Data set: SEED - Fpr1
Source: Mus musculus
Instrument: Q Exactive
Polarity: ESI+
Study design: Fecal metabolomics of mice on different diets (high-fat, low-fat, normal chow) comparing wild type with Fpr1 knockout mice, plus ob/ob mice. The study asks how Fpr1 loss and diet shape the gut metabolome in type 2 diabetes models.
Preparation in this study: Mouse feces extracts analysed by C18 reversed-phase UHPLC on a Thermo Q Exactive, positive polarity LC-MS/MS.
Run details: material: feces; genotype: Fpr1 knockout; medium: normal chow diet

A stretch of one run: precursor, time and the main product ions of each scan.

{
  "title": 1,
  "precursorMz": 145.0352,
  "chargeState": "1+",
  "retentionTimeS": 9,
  "peak_list": [[122.0193, 58], [121.9662, 14], [120.9809, 9], [103.9557, 1], [102.9703, 22], [97.0077, 4], [85.9631, 2], [84.9598, 100], [62.9295, 2], [56.9653, 3]]
}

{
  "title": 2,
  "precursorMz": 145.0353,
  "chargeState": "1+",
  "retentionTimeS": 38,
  "peak_list": [[122.0193, 85], [121.9662, 19], [120.9808, 8], [102.9703, 21], [97.0077, 7], [85.9632, 3], [84.9598, 100], [72.0810, 5], [62.9295, 3], [56.9653, 4]]
}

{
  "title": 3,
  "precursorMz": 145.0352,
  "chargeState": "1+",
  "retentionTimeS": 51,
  "peak_list": [[122.0193, 74], [121.9663, 13], [120.9809, 8], [118.0650, 2], [102.9703, 21], [97.0077, 5], [86.0965, 10], [84.9598, 100], [72.0811, 4], [56.9653, 4]]
}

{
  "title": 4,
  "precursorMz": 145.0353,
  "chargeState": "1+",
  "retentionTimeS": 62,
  "peak_list": [[122.0193, 79], [121.9662, 12], [120.9809, 8], [102.9703, 22], [97.0077, 6], [85.9633, 2], [85.0286, 2], [84.9598, 100], [72.0811, 3], [56.9653, 4]]
}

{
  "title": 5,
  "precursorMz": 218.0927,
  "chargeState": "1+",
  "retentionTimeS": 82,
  "peak_list": [[218.0928, 100], [195.9439, 5], [194.9436, 71], [176.9720, 14], [176.9334, 4], [172.9529, 11], [148.0759, 13], [107.0490, 3], [84.0810, 4], [72.0810, 3]]
}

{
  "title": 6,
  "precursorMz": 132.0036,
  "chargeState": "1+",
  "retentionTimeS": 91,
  "peak_list": [[122.0193, 38], [113.9637, 62], [108.9582, 8], [99.0033, 23], [97.0085, 7], [90.9477, 43], [88.0231, 13], [88.0043, 11], [86.0965, 39], [72.9374, 100]]
}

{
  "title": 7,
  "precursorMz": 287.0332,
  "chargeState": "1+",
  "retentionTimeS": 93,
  "peak_list": [[283.0316, 7], [282.0283, 94], [264.0177, 100], [262.0193, 9], [256.0491, 16], [238.0390, 31], [236.0244, 7], [220.0286, 11], [210.0439, 8], [112.0757, 11]]
}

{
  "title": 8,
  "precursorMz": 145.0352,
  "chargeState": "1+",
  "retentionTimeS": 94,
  "peak_list": [[145.0366, 2], [131.0396, 3], [122.0193, 97], [121.9662, 14], [120.9809, 9], [116.0492, 3], [102.9703, 21], [97.0077, 7], [84.9598, 100], [56.9653, 4]]
}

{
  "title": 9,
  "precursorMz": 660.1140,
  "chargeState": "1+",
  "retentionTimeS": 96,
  "peak_list": [[471.0715, 9], [454.0637, 8], [453.0607, 93], [453.0010, 4], [283.0312, 4], [282.0280, 98], [264.0176, 100], [256.0482, 7], [246.0069, 5], [238.0380, 12]]
}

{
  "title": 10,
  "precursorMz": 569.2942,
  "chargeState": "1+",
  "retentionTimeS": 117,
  "peak_list": [[371.2184, 8], [353.2069, 17], [324.2007, 13], [323.1968, 100], [277.1917, 5], [245.1863, 15], [210.1126, 13], [196.1337, 19], [164.1068, 27], [86.0963, 23]]
}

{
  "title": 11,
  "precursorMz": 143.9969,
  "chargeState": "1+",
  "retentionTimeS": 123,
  "peak_list": [[122.0193, 24], [121.9662, 6], [120.9809, 8], [120.0236, 8], [102.9703, 21], [88.0232, 14], [84.9598, 100], [79.0181, 28], [70.0129, 5], [56.9653, 5]]
}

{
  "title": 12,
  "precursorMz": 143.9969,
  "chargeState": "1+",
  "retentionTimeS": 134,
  "peak_list": [[122.0193, 30], [121.9662, 8], [120.9809, 8], [120.0236, 9], [102.9703, 22], [88.0232, 24], [84.9598, 100], [79.0181, 48], [70.0129, 7], [56.9653, 7]]
}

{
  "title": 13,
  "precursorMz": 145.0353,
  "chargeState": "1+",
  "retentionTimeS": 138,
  "peak_list": [[128.0496, 4], [122.0193, 100], [121.9663, 19], [120.9810, 5], [102.9703, 15], [97.0077, 8], [84.9599, 67], [81.0144, 3], [62.9295, 4], [56.9653, 3]]
}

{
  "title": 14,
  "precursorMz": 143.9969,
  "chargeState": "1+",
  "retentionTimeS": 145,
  "peak_list": [[122.0193, 34], [121.9662, 10], [120.9809, 8], [120.0236, 11], [102.9703, 21], [88.0232, 39], [84.9598, 100], [79.0181, 77], [70.0129, 13], [56.9653, 10]]
}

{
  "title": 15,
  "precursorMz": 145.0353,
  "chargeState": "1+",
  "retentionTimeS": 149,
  "peak_list": [[122.0193, 100], [121.9662, 23], [120.9808, 4], [103.9557, 3], [102.9703, 13], [97.0076, 8], [84.9598, 62], [81.0146, 4], [62.9294, 4], [56.9652, 2]]
}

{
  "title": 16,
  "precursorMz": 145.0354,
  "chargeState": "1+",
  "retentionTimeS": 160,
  "peak_list": [[122.0193, 100], [121.9662, 26], [120.9809, 4], [102.9703, 10], [97.0077, 6], [90.0197, 3], [84.9598, 52], [81.0145, 4], [62.9294, 4], [56.9653, 3]]
}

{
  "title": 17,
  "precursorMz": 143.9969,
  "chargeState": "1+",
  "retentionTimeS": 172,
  "peak_list": [[122.0193, 26], [121.9662, 10], [120.9809, 5], [120.0237, 7], [102.9703, 14], [88.0232, 52], [84.9598, 62], [79.0181, 100], [70.0129, 16], [56.9653, 10]]
}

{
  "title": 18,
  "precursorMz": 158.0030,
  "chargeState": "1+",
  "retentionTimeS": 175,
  "peak_list": [[153.9559, 12], [146.9614, 21], [135.9453, 15], [128.9508, 30], [125.0026, 100], [106.9920, 40], [97.0076, 38], [78.9972, 8], [56.9653, 13], [55.9349, 31]]
}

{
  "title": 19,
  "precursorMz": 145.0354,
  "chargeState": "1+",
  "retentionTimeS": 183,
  "peak_list": [[122.0193, 100], [121.9662, 35], [120.9809, 4], [103.9555, 3], [102.9703, 9], [97.0076, 7], [90.0196, 3], [84.9598, 49], [81.0145, 8], [62.9295, 5]]
}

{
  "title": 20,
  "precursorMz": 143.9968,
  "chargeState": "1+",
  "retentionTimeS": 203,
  "peak_list": [[122.0192, 16], [121.9662, 9], [120.9809, 2], [120.0237, 4], [102.9702, 7], [88.0232, 45], [84.9598, 33], [79.0180, 100], [70.0128, 16], [56.9653, 8]]
}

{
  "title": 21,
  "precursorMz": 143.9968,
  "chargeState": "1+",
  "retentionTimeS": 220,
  "peak_list": [[122.0192, 13], [121.9661, 9], [120.9808, 2], [120.0236, 3], [102.9702, 5], [88.0232, 45], [84.9598, 25], [79.0180, 100], [70.0128, 16], [56.9652, 9]]
}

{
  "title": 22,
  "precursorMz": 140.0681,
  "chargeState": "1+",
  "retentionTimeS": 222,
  "peak_list": [[140.0682, 100], [116.9722, 2], [116.9654, 7], [116.0020, 2], [114.0890, 5], [97.9914, 4], [80.9453, 2], [75.1001, 2], [74.0967, 59], [56.9653, 58]]
}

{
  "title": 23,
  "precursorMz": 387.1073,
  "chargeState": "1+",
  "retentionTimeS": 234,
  "peak_list": [[387.1061, 52], [369.2438, 34], [369.0638, 49], [351.2336, 35], [193.0497, 50], [139.8634, 31], [137.0594, 41], [131.0495, 36], [86.0965, 100], [84.0808, 34]]
}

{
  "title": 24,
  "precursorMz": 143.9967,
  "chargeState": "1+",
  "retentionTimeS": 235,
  "peak_list": [[122.0192, 11], [121.9661, 9], [120.0235, 2], [102.9702, 4], [97.0284, 2], [88.0232, 46], [84.9598, 20], [79.0180, 100], [70.0128, 18], [56.9652, 9]]
}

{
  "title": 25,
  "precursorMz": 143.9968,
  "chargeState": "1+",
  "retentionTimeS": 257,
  "peak_list": [[122.0192, 7], [121.9661, 8], [120.0236, 1], [102.9703, 3], [97.0284, 1], [88.0232, 43], [84.9598, 12], [79.0180, 100], [70.0128, 19], [56.9652, 8]]
}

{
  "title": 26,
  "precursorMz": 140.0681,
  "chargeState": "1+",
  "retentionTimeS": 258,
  "peak_list": [[140.0682, 100], [116.9722, 2], [116.9650, 4], [116.0019, 3], [114.0889, 5], [98.9841, 2], [97.9913, 4], [75.1000, 2], [74.0967, 61], [56.9653, 75]]
}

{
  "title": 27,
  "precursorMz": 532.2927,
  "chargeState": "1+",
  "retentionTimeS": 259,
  "peak_list": [[447.3467, 3], [435.2489, 13], [417.2379, 53], [413.2656, 4], [373.7967, 2], [355.2629, 2], [227.1778, 2], [205.0478, 3], [159.1166, 4], [142.9386, 100]]
}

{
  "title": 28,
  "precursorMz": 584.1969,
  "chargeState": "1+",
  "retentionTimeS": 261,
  "peak_list": [[543.1718, 8], [525.1600, 25], [445.2034, 15], [428.1966, 11], [427.1931, 61], [410.1857, 16], [409.1832, 100], [408.1729, 6], [407.1679, 21], [355.2616, 4]]
}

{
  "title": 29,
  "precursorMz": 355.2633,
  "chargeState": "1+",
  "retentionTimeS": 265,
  "peak_list": [[245.1535, 52], [213.1637, 76], [159.1170, 100], [145.1012, 92], [133.1012, 52], [107.0855, 59], [105.0699, 70], [95.0854, 61], [93.0699, 49], [81.0700, 78]]
}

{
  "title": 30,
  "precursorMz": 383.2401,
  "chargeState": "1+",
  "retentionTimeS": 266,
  "peak_list": [[383.2399, 100], [221.2054, 1], [173.0437, 1], [135.0813, 1], [109.1010, 1], [109.0639, 1], [81.0700, 1], [72.0810, 1], [70.0656, 1], [67.0543, 1]]
}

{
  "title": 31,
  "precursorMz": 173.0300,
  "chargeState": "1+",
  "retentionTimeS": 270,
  "peak_list": [[150.0142, 100], [149.9404, 5], [148.9772, 8], [132.0036, 20], [130.0395, 4], [122.0192, 59], [99.0032, 10], [90.9034, 3], [87.0441, 17], [72.0811, 3]]
}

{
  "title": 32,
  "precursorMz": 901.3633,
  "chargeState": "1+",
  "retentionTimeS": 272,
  "peak_list": [[837.8784, 5], [465.2521, 100], [458.4016, 4], [457.6995, 4], [447.2421, 75], [429.2290, 25], [411.2199, 14], [279.8618, 4], [60.9748, 3]]
}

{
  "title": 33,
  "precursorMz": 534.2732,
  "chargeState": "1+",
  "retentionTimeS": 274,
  "peak_list": [[512.2623, 11], [511.2578, 78], [493.2485, 17], [483.2632, 9], [466.2561, 8], [465.2521, 73], [448.2431, 10], [447.2418, 100], [429.2315, 41], [411.2206, 23]]
}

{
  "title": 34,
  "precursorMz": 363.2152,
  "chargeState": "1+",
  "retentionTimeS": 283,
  "peak_list": [[363.2141, 100], [345.2440, 6], [345.2062, 7], [167.0706, 16], [149.0240, 17], [135.1163, 5], [95.0859, 6], [93.0703, 4], [69.0700, 5], [57.0706, 24]]
}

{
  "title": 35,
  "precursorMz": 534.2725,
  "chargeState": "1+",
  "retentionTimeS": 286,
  "peak_list": [[493.2479, 7], [466.2554, 11], [465.2519, 100], [447.2421, 22], [327.2144, 7], [183.1739, 4], [173.0212, 8], [144.1019, 31], [98.9842, 11], [84.0811, 4]]
}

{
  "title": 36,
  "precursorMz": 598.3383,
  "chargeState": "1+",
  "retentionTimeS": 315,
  "peak_list": [[537.7328, 4], [497.0171, 4], [495.3142, 3], [208.0606, 72], [190.0500, 40], [163.0584, 3], [162.0552, 100], [159.1167, 3], [117.0911, 3], [59.0496, 13]]
}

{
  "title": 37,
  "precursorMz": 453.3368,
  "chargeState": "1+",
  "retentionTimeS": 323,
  "peak_list": [[453.3393, 65], [201.1638, 69], [187.1483, 66], [173.1323, 68], [161.1324, 56], [147.1168, 53], [145.1013, 54], [119.0856, 52], [109.1013, 74], [95.0856, 100]]
}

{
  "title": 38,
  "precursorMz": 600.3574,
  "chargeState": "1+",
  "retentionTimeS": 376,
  "peak_list": [[595.3481, 4], [578.3433, 11], [577.3413, 100], [559.3298, 20], [531.3252, 3], [402.6522, 3], [309.7030, 3], [162.0920, 3], [125.1119, 3], [84.9594, 11]]
}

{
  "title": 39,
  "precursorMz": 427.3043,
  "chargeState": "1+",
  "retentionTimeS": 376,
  "peak_list": [[335.2558, 5], [267.1750, 4], [259.1361, 3], [135.1167, 3], [123.1172, 3], [115.0366, 100], [95.0859, 3], [81.0701, 3], [61.0253, 2]]
}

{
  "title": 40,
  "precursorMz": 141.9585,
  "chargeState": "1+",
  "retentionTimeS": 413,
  "peak_list": [[131.9742, 2], [118.9674, 2], [113.9637, 5], [97.0283, 2], [90.9476, 1], [88.0232, 50], [79.0180, 100], [72.9373, 2], [70.0128, 18], [56.9652, 7]]
}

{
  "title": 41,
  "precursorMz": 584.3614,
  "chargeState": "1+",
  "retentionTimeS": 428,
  "peak_list": [[584.3649, 5], [579.3603, 4], [562.3488, 14], [561.3465, 100], [543.3320, 20], [350.3780, 2], [264.1708, 3], [121.1009, 2], [90.9766, 3], [84.9598, 4]]
}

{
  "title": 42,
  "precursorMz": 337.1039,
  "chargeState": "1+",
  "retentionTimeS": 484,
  "peak_list": [[337.1040, 62], [200.8615, 8], [184.8892, 100], [180.2336, 6], [90.9766, 9], [80.9481, 35], [61.0125, 5]]
}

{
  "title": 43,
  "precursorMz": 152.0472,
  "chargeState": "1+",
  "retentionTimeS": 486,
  "peak_list": [[152.0471, 13], [138.9801, 9], [133.9746, 12], [115.9640, 20], [111.0201, 25], [100.0143, 16], [98.0071, 10], [97.0095, 51], [89.0020, 21], [88.0043, 100]]
}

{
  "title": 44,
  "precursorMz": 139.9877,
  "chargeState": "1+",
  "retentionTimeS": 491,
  "peak_list": [[139.9880, 8], [121.0396, 6], [116.9719, 100], [114.0889, 7], [113.9638, 5], [112.0868, 4], [98.9612, 8], [74.0966, 81], [57.9352, 12], [56.9652, 6]]
}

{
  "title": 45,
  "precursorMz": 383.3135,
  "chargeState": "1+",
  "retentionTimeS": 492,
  "peak_list": [[383.3157, 100], [336.8930, 8], [308.8967, 6], [184.8896, 17], [156.0389, 4], [90.9767, 7], [87.0440, 6], [80.9483, 8]]
}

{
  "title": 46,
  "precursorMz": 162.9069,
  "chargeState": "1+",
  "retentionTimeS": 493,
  "peak_list": [[132.9820, 26], [122.0708, 27], [105.0335, 100], [90.9763, 22]]
}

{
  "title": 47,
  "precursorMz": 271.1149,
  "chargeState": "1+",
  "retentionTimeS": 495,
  "peak_list": [[271.1150, 100], [230.1402, 8], [184.8896, 63], [148.8704, 7], [135.0029, 15], [90.9767, 7], [82.9057, 7], [61.0113, 6], [57.0702, 11]]
}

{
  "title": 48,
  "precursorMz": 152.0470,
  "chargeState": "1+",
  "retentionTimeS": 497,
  "peak_list": [[138.9801, 10], [133.9746, 12], [115.9641, 21], [111.0202, 25], [100.0143, 15], [98.0072, 13], [97.0096, 49], [89.0021, 22], [88.0043, 100], [87.0041, 8]]
}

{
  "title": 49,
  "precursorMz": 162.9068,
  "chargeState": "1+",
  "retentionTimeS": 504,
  "peak_list": [[162.9058, 32], [113.9637, 28], [105.0334, 100], [90.9767, 27]]
}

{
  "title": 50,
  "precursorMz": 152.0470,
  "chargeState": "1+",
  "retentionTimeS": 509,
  "peak_list": [[138.9800, 12], [133.9746, 10], [115.9641, 20], [111.0202, 30], [100.0141, 19], [98.0072, 11], [97.0096, 54], [89.0020, 21], [88.0043, 100], [87.0041, 11]]
}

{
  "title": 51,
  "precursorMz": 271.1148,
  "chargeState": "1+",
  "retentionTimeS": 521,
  "peak_list": [[271.1151, 100], [230.1395, 7], [184.8887, 72], [135.1152, 5], [135.0028, 7], [97.8613, 5], [90.9765, 6], [57.0703, 4]]
}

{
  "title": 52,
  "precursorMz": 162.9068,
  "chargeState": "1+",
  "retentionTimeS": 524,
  "peak_list": [[122.0713, 34], [116.0704, 33], [105.0335, 100], [90.9764, 42]]
}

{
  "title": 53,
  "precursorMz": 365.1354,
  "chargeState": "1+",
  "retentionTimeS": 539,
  "peak_list": [[365.1349, 36], [342.4148, 5], [264.7346, 5], [184.8890, 100], [158.9635, 5], [129.9878, 6], [90.9765, 18], [80.9480, 4], [73.0285, 4]]
}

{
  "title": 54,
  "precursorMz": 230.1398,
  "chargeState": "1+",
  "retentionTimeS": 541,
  "peak_list": [[190.0971, 2], [185.8894, 3], [174.1276, 2], [172.0967, 40], [158.0804, 6], [149.0708, 3], [96.9217, 3], [87.0441, 100], [86.0602, 3], [73.0284, 2]]
}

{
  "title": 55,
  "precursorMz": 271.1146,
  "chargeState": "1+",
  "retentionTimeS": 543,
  "peak_list": [[271.1148, 100], [196.0415, 3], [189.1124, 3], [185.8891, 4], [184.8888, 50], [162.9987, 3], [143.9227, 3], [135.0031, 21], [90.9763, 4], [60.9229, 2]]
}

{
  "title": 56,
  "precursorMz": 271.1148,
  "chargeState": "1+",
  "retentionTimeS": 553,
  "peak_list": [[271.1150, 100], [254.1399, 4], [230.1425, 5], [225.9028, 4], [185.8889, 5], [184.8891, 44], [162.9978, 7], [135.0028, 21], [124.0870, 4], [62.9884, 4]]
}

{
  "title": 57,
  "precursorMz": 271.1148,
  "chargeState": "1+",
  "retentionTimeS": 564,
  "peak_list": [[271.1152, 100], [225.1107, 5], [184.8892, 32], [183.0130, 5], [135.0027, 33], [91.0679, 5], [71.9422, 4]]
}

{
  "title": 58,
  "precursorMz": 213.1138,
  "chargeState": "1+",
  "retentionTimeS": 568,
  "peak_list": [[213.1132, 100], [169.0820, 3], [145.9478, 3], [137.0942, 3], [89.0600, 3], [62.9822, 2]]
}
